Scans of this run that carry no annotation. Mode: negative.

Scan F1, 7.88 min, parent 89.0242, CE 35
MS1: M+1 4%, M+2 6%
69.7749 (13); 77.7895 (15); 82.1474 (17); 89.0240 (100)

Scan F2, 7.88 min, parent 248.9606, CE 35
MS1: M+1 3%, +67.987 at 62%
62.9925 (6); 87.0522 (4); 92.0852 (4); 92.9195 (6); 112.9853 (100);
140.0449 (4); 168.0663 (5); 215.1092 (5); 225.0647 (4)

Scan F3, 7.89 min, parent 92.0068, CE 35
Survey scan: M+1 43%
51.7695 (93); 66.0743 (90); 70.0649 (89); 71.0898 (75); 78.1619 (100);
89.5439 (89)

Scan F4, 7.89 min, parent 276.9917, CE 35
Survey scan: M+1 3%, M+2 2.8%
55.9844 (4); 60.9481 (4); 61.9880 (12); 124.0300 (4); 129.1638 (5);
154.8263 (5); 192.9890 (100); 212.9947 (7); 221.2474 (4)

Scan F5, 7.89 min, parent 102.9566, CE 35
69.7748 (100); 78.2635 (76); 85.4602 (70); 98.2495 (73)

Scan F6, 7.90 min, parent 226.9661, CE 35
54.0396 (12); 92.9954 (83); 102.9881 (35); 130.9831 (100); 133.1230 (13);
142.9923 (83); 158.9780 (41); 162.9984 (48)

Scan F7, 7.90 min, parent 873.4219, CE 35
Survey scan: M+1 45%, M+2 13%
61.9880 (79); 96.9437 (80); 97.9296 (69); 106.8861 (65); 149.9724 (73);
149.9862 (72); 150.0005 (79); 150.0068 (90); 150.0139 (100); 189.0696 (65);
236.0699 (73); 317.3163 (70); 429.9380 (78); 553.3204 (86)

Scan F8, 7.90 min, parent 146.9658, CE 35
61.9881 (100)

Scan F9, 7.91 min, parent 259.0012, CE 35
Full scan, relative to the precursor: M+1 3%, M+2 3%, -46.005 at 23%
57.0124 (12); 58.9584 (17); 61.9879 (40); 102.9484 (66); 146.9380 (37);
154.9922 (100); 174.9983 (69); 191.9459 (25); 195.0041 (24)

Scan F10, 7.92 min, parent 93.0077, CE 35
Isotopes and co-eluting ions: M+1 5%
54.7971 (100); 55.6737 (81); 59.8888 (76); 65.2221 (79); 78.2855 (79);
87.9670 (79)

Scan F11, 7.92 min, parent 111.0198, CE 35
60.0925 (63); 68.9813 (56); 79.9569 (69); 95.0611 (54); 111.0194 (100)

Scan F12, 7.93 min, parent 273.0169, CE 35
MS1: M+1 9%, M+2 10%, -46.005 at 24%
61.9879 (72); 85.0705 (26); 102.9114 (23); 128.9954 (39); 142.9921 (33);
169.0076 (100)

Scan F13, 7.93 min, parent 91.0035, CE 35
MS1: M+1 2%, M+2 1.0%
55.0552 (98); 57.8871 (97); 61.6881 (97); 62.0201 (100); 65.4456 (100)

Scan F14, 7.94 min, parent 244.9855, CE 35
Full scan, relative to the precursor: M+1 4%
63.7328 (5); 68.9952 (14); 69.5916 (5); 93.5285 (5); 113.2308 (5);
119.7825 (5); 158.0275 (6); 162.4697 (7); 165.2932 (6); 180.9891 (100);
203.2982 (5); 211.2722 (5); 212.7300 (5)

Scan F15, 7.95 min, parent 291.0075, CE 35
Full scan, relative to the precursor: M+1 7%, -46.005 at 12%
61.9879 (18); 116.9953 (28); 135.9230 (6); 141.0916 (6); 166.9922 (51);
186.9984 (100); 207.0044 (29)

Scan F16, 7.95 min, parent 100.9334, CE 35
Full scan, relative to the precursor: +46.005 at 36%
60.4586 (87); 67.9298 (86); 70.8792 (86); 71.2833 (96); 72.3019 (100)

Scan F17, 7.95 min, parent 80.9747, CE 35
63.0884 (95); 64.3609 (99); 65.5570 (91); 66.8260 (86); 67.5316 (86);
69.5854 (100)

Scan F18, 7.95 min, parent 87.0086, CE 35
60.7246 (100); 61.1088 (87); 64.6845 (100); 68.4515 (92); 79.5950 (94)

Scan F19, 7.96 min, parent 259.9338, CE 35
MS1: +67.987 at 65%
55.9683 (14); 61.9881 (100); 83.9756 (15); 154.9921 (23); 161.0811 (14);
163.9508 (22); 191.9456 (51); 221.8423 (14); 222.9326 (15); 239.8405 (13);
243.7841 (13)

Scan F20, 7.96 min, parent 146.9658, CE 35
61.9881 (100)

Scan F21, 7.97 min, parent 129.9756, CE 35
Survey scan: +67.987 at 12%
61.9880 (100); 106.5005 (1); 117.6470 (1)

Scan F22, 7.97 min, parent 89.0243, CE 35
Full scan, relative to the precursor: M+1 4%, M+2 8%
57.8131 (13); 58.5262 (12); 89.0242 (100)

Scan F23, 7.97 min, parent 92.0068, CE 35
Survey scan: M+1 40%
60.4753 (82); 65.6279 (86); 67.9867 (100); 70.9898 (92)

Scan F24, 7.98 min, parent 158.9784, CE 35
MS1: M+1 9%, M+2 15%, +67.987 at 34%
68.9953 (16); 101.9642 (10); 102.9883 (100); 130.9831 (74); 132.8738 (9);
134.0771 (8)

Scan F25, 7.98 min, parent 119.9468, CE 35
51.8099 (5); 52.3394 (4); 61.9880 (100); 66.3532 (4); 67.5695 (5);
73.0003 (5); 88.4105 (4); 90.7315 (5); 107.3609 (4)

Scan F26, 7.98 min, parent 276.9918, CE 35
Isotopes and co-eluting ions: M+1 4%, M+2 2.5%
61.9879 (6); 85.0698 (4); 89.0654 (3); 115.1214 (4); 134.9901 (3);
162.9983 (3); 192.9891 (100); 212.9951 (8); 232.2454 (3); 238.7396 (3);
248.2363 (3)

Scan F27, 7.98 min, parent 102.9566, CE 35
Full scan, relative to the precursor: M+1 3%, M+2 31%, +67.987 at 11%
56.4666 (82); 56.7459 (94); 67.7556 (84); 68.7647 (87); 74.9614 (88);
78.4228 (89); 87.8653 (100)

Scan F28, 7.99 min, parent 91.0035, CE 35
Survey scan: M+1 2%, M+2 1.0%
51.7953 (80); 53.1945 (76); 67.6582 (77); 73.1943 (100)

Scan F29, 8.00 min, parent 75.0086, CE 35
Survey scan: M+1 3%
75.0082 (100)

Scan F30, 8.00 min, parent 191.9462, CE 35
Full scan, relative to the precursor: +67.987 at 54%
60.0438 (8); 61.9880 (100); 67.9693 (9); 89.0060 (8); 90.0075 (9);
111.0605 (9)

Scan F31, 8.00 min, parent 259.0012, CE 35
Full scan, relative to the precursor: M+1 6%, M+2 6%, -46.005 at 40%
56.9057 (11); 61.9879 (47); 95.0376 (12); 102.9483 (77); 146.9380 (43);
154.9921 (100); 163.9510 (13); 174.9986 (69); 191.9463 (16); 218.9878 (13);
221.8413 (13)

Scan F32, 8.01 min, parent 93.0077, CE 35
51.2078 (98); 52.2626 (100); 55.9712 (91); 59.9239 (93)

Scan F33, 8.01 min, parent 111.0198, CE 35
65.9902 (73); 90.1076 (65); 111.0195 (100)

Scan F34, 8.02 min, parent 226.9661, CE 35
68.9952 (15); 78.9168 (12); 92.9955 (70); 102.9882 (47); 130.9833 (100);
139.1122 (18); 142.9921 (89); 150.0108 (14); 158.9780 (47); 162.9983 (41)

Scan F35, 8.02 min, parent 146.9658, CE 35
61.9880 (100)

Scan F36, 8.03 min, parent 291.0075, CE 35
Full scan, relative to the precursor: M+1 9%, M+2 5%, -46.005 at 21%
53.0508 (7); 54.0772 (7); 61.9880 (13); 92.9952 (9); 112.8439 (7);
116.9954 (42); 118.9817 (6); 128.8355 (7); 139.1298 (7); 166.9923 (70);
186.9986 (100); 207.0049 (34); 227.0114 (13); 243.8964 (6); 268.8937 (7);
274.6993 (6); 278.3315 (7)

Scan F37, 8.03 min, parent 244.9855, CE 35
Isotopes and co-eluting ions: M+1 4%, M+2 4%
61.9880 (14); 68.9953 (14); 78.0889 (7); 79.0420 (7); 113.0655 (6);
142.1262 (6); 147.0473 (8); 180.9891 (100); 204.9891 (15)

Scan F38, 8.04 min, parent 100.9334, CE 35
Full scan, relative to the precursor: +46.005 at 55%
50.7567 (87); 60.9672 (88); 65.2892 (85); 73.1983 (92); 73.3717 (92);
85.7709 (98); 94.8481 (100)

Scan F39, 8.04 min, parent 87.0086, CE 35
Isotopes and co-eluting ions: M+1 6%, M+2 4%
51.5898 (100); 64.1279 (82); 64.6370 (84); 81.5686 (77)

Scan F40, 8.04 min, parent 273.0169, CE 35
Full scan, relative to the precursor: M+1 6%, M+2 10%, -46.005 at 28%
61.9880 (54); 92.9953 (30); 98.0533 (21); 106.0269 (24); 128.9952 (53);
149.0014 (32); 169.0077 (100); 180.9890 (30); 220.7926 (24)

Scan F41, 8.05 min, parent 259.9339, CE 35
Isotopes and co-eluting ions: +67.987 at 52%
61.9881 (100); 73.0074 (10); 140.1653 (11); 154.9919 (22); 174.9986 (18);
191.9458 (35); 222.2080 (11)

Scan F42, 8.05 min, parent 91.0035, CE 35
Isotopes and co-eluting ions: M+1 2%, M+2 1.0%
60.3059 (100); 67.4221 (95)

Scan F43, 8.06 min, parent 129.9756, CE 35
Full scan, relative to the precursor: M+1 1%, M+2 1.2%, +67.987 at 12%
61.9880 (100); 122.1362 (1)

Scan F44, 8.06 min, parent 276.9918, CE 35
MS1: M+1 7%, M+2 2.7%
61.9879 (6); 142.9915 (3); 160.1148 (2); 187.8803 (2); 192.9889 (100);
205.8027 (2); 212.9958 (4); 247.2258 (3); 258.7281 (2); 266.8991 (3)

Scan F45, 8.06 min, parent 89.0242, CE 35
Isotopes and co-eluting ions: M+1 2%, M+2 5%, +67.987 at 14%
52.9244 (16); 63.1776 (14); 70.7183 (16); 89.0241 (100)

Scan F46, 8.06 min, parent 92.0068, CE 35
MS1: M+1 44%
54.9677 (94); 63.9590 (92); 64.0592 (100); 84.0589 (88)

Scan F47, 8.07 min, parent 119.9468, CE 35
61.9880 (100); 67.0848 (4); 102.1107 (4); 110.9620 (4)

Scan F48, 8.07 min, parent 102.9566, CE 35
53.4002 (83); 58.1938 (82); 64.0737 (100); 66.8345 (84); 70.5413 (89)

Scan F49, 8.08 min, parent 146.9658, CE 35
61.9881 (100)

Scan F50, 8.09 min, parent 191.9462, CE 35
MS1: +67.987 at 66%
61.9881 (100); 120.9354 (8); 123.1261 (8)

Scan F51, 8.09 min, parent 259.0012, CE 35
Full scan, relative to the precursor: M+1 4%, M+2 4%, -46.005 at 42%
57.0880 (9); 61.9879 (22); 62.9884 (12); 102.9484 (48); 138.8179 (12);
146.9381 (49); 154.9923 (100); 174.9983 (45); 195.9886 (10)

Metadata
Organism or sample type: Vibrio cholerae
Acquired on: Thermo Fusion Orbitrap
Method: rp neg
Strain: N16961 background
Material: bacterial cells
This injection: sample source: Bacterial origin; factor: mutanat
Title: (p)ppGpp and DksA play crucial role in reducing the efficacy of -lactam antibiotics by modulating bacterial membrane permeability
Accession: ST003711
